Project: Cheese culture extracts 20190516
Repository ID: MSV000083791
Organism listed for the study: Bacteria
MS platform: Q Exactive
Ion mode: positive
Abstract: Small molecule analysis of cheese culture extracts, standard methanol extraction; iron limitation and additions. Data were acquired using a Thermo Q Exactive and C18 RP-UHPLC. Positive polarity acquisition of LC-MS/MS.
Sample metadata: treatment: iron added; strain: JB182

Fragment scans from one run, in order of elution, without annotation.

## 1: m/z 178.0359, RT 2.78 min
98.060 23
99.068 100
178.036 13

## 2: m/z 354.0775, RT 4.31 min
68.906 6
70.065 6
78.075 6
84.081 18
128.071 8
129.103 7
178.815 6
198.113 7
209.917 7
222.233 7
231.092 6
240.103 11
250.192 6
266.081 15
278.081 6
279.091 6
282.097 7
306.077 21
307.085 9
310.206 6
326.086 12
354.078 100

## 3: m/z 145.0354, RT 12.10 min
62.930 8
84.960 2
97.008 9
103.956 3
121.966 41
122.019 100
145.036 10
